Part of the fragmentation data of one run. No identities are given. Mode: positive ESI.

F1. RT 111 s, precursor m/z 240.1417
82.049 4
84.036 5
86.093 83
87.096 8
94.047 6
95.054 11
108.046 5
110.066 100
111.066 7
112.070 5
114.085 5
116.067 11
129.095 5
130.061 5
138.061 11
144.083 4
145.078 6
148.080 8
156.069 15
157.064 4
158.083 4
166.055 25
178.109 4
183.141 10
190.127 7
197.126 10
207.114 5
217.101 4
217.134 5
223.147 17
224.152 6
225.112 8
229.140 6
234.112 13
235.092 4
235.114 6

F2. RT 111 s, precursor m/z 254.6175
83.055 11
84.040 100
84.076 12
86.093 35
101.065 5
106.040 6
110.066 72
111.057 6
116.063 10
120.073 20
122.065 8
124.081 6
138.058 14
141.061 18
143.110 11
148.103 10
149.104 5
150.097 6
153.092 5
154.055 5
156.070 10
156.093 5
158.111 16
166.053 10
167.065 5
171.088 6
197.123 8
207.146 7
209.095 10
211.106 5
223.150 10
225.062 5
227.102 60
228.107 16
237.088 5
243.079 5

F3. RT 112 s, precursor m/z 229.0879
125.064 30
153.054 3
153.093 6
181.087 100
182.090 8
229.088 46

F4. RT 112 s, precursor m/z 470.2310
130.042 7
139.077 3
147.068 10
151.078 4
153.129 5
181.095 4
181.123 31
199.079 6
209.116 13
227.073 9
244.115 100
245.118 11
452.226 6

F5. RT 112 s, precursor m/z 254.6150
81.041 4
84.039 100
84.078 8
85.042 5
86.090 41
90.047 5
110.044 7
110.065 98
111.070 4
116.065 8
120.073 6
122.065 5
129.100 7
141.055 11
143.109 13
144.070 4
151.084 4
158.108 14
166.054 8
167.069 4
173.105 5
177.119 5
178.126 6
181.104 4
183.138 5
195.100 9
199.099 15
209.088 7
209.118 6
210.091 6
223.145 5
227.103 56
228.109 5
232.112 5
234.110 5
253.098 4

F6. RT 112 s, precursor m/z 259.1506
77.034 3
84.075 48
85.059 10
85.075 6
86.062 3
86.089 9
95.054 4
98.055 4
101.102 5
107.041 6
112.061 3
116.063 3
120.073 13
128.077 3
129.094 37
130.050 3
130.080 15
131.083 2
136.070 10
145.073 3
146.045 2
147.105 18
148.113 2
154.061 3
155.075 3
156.064 4
157.094 4
164.086 3
168.112 3
173.092 2
175.108 2
201.109 3
214.127 3
231.155 2
241.145 6
259.151 100

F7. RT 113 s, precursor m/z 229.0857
125.062 30
153.092 9
181.085 100
182.087 10
229.086 49

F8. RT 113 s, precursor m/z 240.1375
83.053 14
84.039 6
86.091 100
87.096 6
93.039 15
94.045 6
95.054 5
103.048 8
110.063 93
116.063 10
125.055 4
128.980 4
129.095 8
135.070 4
138.055 5
144.070 6
145.085 8
156.068 21
162.037 4
165.058 5
166.051 53
170.039 6
178.123 15
197.116 12
207.042 4
207.120 5
207.142 6
211.002 5
217.135 11
218.058 5
219.108 5
223.140 19
225.109 6
229.143 26
234.113 13
235.100 13

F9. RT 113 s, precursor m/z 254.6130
81.069 5
82.046 4
83.057 9
84.039 81
85.044 5
86.092 33
87.049 4
90.049 6
96.038 4
110.064 100
112.075 5
114.052 4
120.073 18
138.058 6
141.057 20
142.065 5
143.109 5
158.107 8
159.108 5
169.050 8
169.087 4
181.085 5
195.101 6
199.098 9
209.077 4
210.086 4
223.141 6
227.100 55
228.102 11
231.117 4
232.094 4
235.133 5
236.082 4
245.127 6
249.090 4
251.135 12

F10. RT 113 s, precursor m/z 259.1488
84.038 3
84.075 56
85.058 9
86.091 21
98.054 3
101.100 5
102.101 3
103.050 5
107.042 4
116.061 4
120.071 7
129.095 35
130.078 20
136.065 5
136.109 3
143.107 2
147.102 21
154.044 3
155.070 4
168.129 7
171.086 3
196.121 4
201.105 3
205.088 3
206.087 3
209.146 4
213.144 3
214.117 5
217.073 2
230.099 3
233.109 3
235.059 2
241.135 7
253.042 3
256.154 4
259.147 100

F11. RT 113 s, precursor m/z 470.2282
110.062 5
123.083 4
130.042 6
139.077 4
147.066 13
151.075 4
153.129 7
181.085 4
181.121 45
182.125 5
199.075 6
209.115 9
227.076 6
229.086 5
244.113 100
245.114 10
452.216 4

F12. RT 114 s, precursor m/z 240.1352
86.090 100
87.094 10
109.983 5
110.063 92
111.066 5
116.065 9
125.061 5
129.056 12
138.055 5
145.072 5
156.064 12
161.033 10
166.050 40
167.048 6
170.037 6
173.097 6
178.027 5
178.117 14
179.120 6
182.125 5
190.129 7
195.140 7
196.099 5
197.088 13
197.115 18
199.162 8
206.154 5
208.114 6
217.109 5
218.143 7
223.139 5
224.072 6
225.107 19
229.140 12
234.109 20
235.106 20

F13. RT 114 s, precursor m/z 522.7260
84.039 7
84.075 36
86.090 100
116.061 9
128.075 6
129.093 30
130.040 8
131.108 20
148.049 23
157.087 7
181.082 13
185.077 12
213.106 8
217.070 6
222.107 8
225.109 9
230.140 9
235.076 20
239.134 13
240.117 16
242.131 20
314.116 17
332.122 67
333.128 11
356.160 19
356.667 7
405.693 9
406.196 7
440.197 8
449.191 7
472.209 17
513.716 12
514.725 7
520.219 13
521.201 19
522.731 14

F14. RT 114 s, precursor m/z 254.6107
81.051 4
83.054 10
84.037 86
84.074 4
85.040 10
86.090 38
101.058 5
110.063 100
111.070 6
113.067 12
120.071 6
128.091 4
129.093 6
130.075 6
136.051 4
138.049 5
141.056 16
143.109 12
148.036 3
156.057 4
157.083 4
161.091 4
166.040 6
166.081 4
167.069 9
177.002 4
180.091 4
195.104 4
196.094 4
199.104 7
209.087 6
221.086 5
226.117 4
227.095 28
228.101 5
236.111 6

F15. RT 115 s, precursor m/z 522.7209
84.037 15
84.073 22
86.089 75
102.045 8
110.062 8
128.070 7
129.091 41
131.108 15
136.065 9
139.075 7
148.049 40
157.083 15
185.080 18
197.111 6
213.107 8
222.106 7
225.106 10
235.074 14
239.130 8
240.113 16
242.133 19
244.109 10
314.107 7
332.117 100
333.120 17
343.172 7
356.156 16
373.149 7
391.693 22
392.198 8
405.689 8
444.214 7
472.202 20
520.212 14
521.195 16
522.722 9

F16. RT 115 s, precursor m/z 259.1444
84.074 70
85.057 12
86.087 7
87.097 3
98.052 5
101.065 3
101.097 11
107.049 5
112.075 7
113.071 3
116.066 3
120.073 4
120.972 3
129.092 32
130.075 17
133.051 4
136.065 5
147.097 14
161.112 4
176.112 4
179.050 3
181.086 4
195.130 3
196.125 3
199.113 4
214.120 6
223.127 6
229.092 3
231.149 4
233.078 3
239.117 3
241.074 3
241.137 4
242.125 3
243.122 4
259.145 100

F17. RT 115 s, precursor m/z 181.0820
84.038 10
106.055 1
120.070 2
125.061 42
126.050 2
130.062 2
130.939 2
132.069 2
140.064 2
145.045 2
149.072 3
151.002 2
153.048 4
153.091 7
153.121 2
154.128 2
157.993 1
159.965 3
160.059 2
162.074 2
164.052 2
169.008 2
181.083 100

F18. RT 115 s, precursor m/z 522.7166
84.037 7
84.074 23
86.088 79
102.047 6
129.091 28
130.038 8
131.105 14
136.064 5
148.047 29
157.083 14
181.083 6
185.076 13
225.105 5
235.072 24
239.128 7
240.112 11
242.128 15
244.105 6
257.141 5
314.105 11
332.116 100
333.116 12
356.155 15
356.653 7
391.689 15
392.189 5
399.669 5
405.684 12
406.183 6
449.196 6
472.197 18
513.710 9
514.206 6
520.208 12
521.185 12
522.717 12

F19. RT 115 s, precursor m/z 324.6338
84.073 18
86.088 69
110.059 8
115.076 6
116.060 100
120.071 6
127.078 10
129.090 13
130.056 14
132.069 6
136.064 9
138.042 12
139.075 9
146.045 10
155.068 8
159.078 19
165.087 5
183.131 49
184.092 5
184.140 6
185.148 96
188.053 12
205.080 9
211.086 6
211.125 40
212.118 5
213.140 59
227.092 6
229.139 10
244.144 15
257.121 8
271.116 14
276.112 10
293.139 8
302.122 21
303.130 5

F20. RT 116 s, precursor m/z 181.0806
84.037 4
84.072 1
85.041 1
85.068 1
90.937 1
118.929 1
121.054 1
125.059 25
134.066 1
135.045 1
135.077 1
143.066 1
150.062 1
151.072 1
151.099 1
153.055 1
153.088 10
153.117 2
154.095 1
156.107 1
162.093 2
164.049 2
165.082 1
166.078 1
168.074 1
171.963 1
172.090 1
173.076 1
181.081 100

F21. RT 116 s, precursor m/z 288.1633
84.036 3
86.088 100
87.091 4
106.039 4
116.059 9
118.074 8
120.069 9
129.089 20
143.104 13
157.082 3
171.096 24
175.090 19
245.107 4
288.165 6

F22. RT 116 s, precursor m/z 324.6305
84.074 8
86.088 70
110.061 4
116.059 100
120.069 4
127.074 5
129.088 20
130.052 19
132.069 5
136.063 5
138.040 13
155.064 6
159.073 16
160.077 5
170.043 5
173.107 6
183.132 49
185.146 68
188.049 12
211.090 8
211.122 46
212.124 11
213.139 38
225.117 5
226.133 9
229.081 4
229.137 14
244.141 12
257.121 10
271.117 9
271.143 4
276.107 11
283.148 5
293.135 6
302.118 30
303.124 5

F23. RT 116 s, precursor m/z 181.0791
84.024 1
84.040 4
85.954 1
91.041 1
98.049 2
113.025 1
122.925 1
125.057 34
126.059 2
130.952 1
131.014 2
131.960 2
139.026 1
141.092 2
141.943 1
143.946 1
146.010 1
153.047 2
153.087 11
153.119 4
154.052 1
154.092 1
159.954 2
163.073 3
163.096 1
166.082 1
166.099 2
177.963 2
181.079 100

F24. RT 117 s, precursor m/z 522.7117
84.036 13
84.073 29
86.088 94
87.091 9
101.062 7
116.059 6
129.090 36
130.036 12
130.093 7
131.104 23
148.045 22
157.083 15
185.072 17
213.102 8
222.101 11
225.101 6
235.070 32
239.127 10
240.110 13
242.126 23
244.103 11
314.104 10
332.113 100
333.121 22
356.153 26
373.131 9
391.683 8
405.684 9
444.207 6
449.199 8
472.192 21
513.700 9
520.172 7
520.204 10
521.189 12
522.709 13

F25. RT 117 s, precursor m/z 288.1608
86.087 100
87.090 3
118.073 8
120.067 3
129.088 13
143.103 9
157.080 4
171.094 21
175.089 24
288.161 8

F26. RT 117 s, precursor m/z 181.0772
84.034 3
121.054 1
125.058 43
148.036 1
152.043 1
153.085 12
157.957 1
181.077 100

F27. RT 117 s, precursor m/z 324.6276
84.070 8
86.087 61
116.057 100
118.051 3
120.069 4
127.072 7
129.089 10
130.050 18
138.040 14
146.046 5
147.096 3
155.064 7
159.072 15
170.046 5
173.102 4
179.102 3
183.130 52
185.145 59
188.051 13
205.082 4
209.107 4
211.088 8
211.121 33
212.122 8
213.136 29
221.072 3
229.128 12
239.080 3
244.138 3
257.121 7
271.114 12
276.112 9
293.134 7
302.118 29
303.123 6
318.128 5

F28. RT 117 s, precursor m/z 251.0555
86.086 23
91.041 5
93.059 6
100.077 7
105.056 11
110.059 7
117.051 8
118.984 5
120.068 18
122.084 16
123.053 6
127.067 13
136.071 6
141.090 5
146.107 7
147.098 10
148.094 5
152.119 6
154.973 5
156.040 5
156.063 15
159.046 5
171.029 6
175.094 5
178.103 5
179.107 6
185.004 5
191.061 5
204.092 5
207.079 6
213.069 7
213.091 7
225.113 5
227.080 5
234.054 5
251.056 100

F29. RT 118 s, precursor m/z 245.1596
84.034 11
86.087 100
87.091 13
102.046 4
120.068 14
129.089 4
130.036 14
132.096 4
147.058 3
149.089 4
198.108 6
199.158 3
217.060 3
228.078 4
245.160 17

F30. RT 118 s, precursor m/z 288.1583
86.086 100
87.090 5
118.073 7
129.087 9
143.101 7
157.079 3
171.092 22
175.088 23
288.159 8

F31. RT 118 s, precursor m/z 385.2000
84.034 6
86.086 16
101.059 5
110.058 27
155.074 10
169.114 20
183.128 25
189.101 15
197.106 41
211.120 20
217.092 9
259.105 5
266.092 8
286.143 100
287.148 9
296.124 5
310.177 11
314.134 3
315.115 11
363.135 15
385.200 61

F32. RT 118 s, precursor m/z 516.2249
86.086 77
118.072 8
129.087 10
143.100 3
171.093 28
175.088 18
288.158 100
289.161 14

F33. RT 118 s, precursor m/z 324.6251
84.034 8
84.071 19
86.086 50
104.038 5
116.057 100
127.075 6
129.083 15
130.050 19
130.074 5
132.066 12
136.061 8
138.036 16
139.072 6
146.044 10
155.061 9
159.075 17
165.088 5
170.041 5
183.128 74
184.085 8
185.143 79
188.050 20
195.090 5
205.073 9
211.120 51
212.116 9
213.137 30
229.126 17
244.137 10
270.128 5
271.136 5
276.110 17
293.130 22
302.113 31
303.115 7
318.130 5

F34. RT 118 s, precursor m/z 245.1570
84.035 19
85.877 3
86.087 100
87.089 10
98.051 3
103.044 3
109.075 5
120.064 22
126.034 4
129.083 9
130.033 14
132.086 8
147.063 4
154.057 3
158.082 8
163.106 4
170.098 4
172.087 4
174.075 4
181.086 5
197.104 5
198.110 11
199.156 3
209.046 3
216.084 3
216.113 4
217.111 19
225.095 5
226.096 8
227.148 5
230.077 3
236.087 4
242.163 4
245.157 10

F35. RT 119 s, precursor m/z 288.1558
86.085 100
87.089 5
118.071 9
129.086 10
143.100 5
157.077 3
171.091 24
175.086 24
288.156 7

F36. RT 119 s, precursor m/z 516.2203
86.085 54
118.071 6
129.086 6
171.092 19
175.085 15
288.156 100
289.159 13

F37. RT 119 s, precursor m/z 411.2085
110.058 4
116.056 8
136.059 11
171.129 4
199.120 3
213.097 100
214.099 11
227.087 6

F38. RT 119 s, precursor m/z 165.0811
81.045 1
84.950 5
107.046 2
121.061 10
122.068 44
123.076 17
124.079 4
131.957 2
132.049 2
140.027 2
147.069 2
158.031 2
161.020 2
165.081 100

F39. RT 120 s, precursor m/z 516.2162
86.084 65
87.088 3
118.070 10
129.085 9
171.090 23
175.084 19
288.153 100
289.157 14

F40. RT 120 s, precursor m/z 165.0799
80.039 1
83.049 1
93.031 1
105.055 1
106.036 1
112.066 1
119.042 1
120.054 1
121.060 7
121.969 1
122.068 21
123.075 21
124.077 3
125.047 1
125.973 1
131.093 1
138.060 1
139.106 1
143.984 1
146.997 1
147.071 4
161.985 1
163.017 1
165.080 100

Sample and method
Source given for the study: Escherichia coli
MS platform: maXis 4G
This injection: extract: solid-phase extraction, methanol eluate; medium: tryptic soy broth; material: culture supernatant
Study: AMG Bloom Attack
Tags: bacteria, cultures, bloom
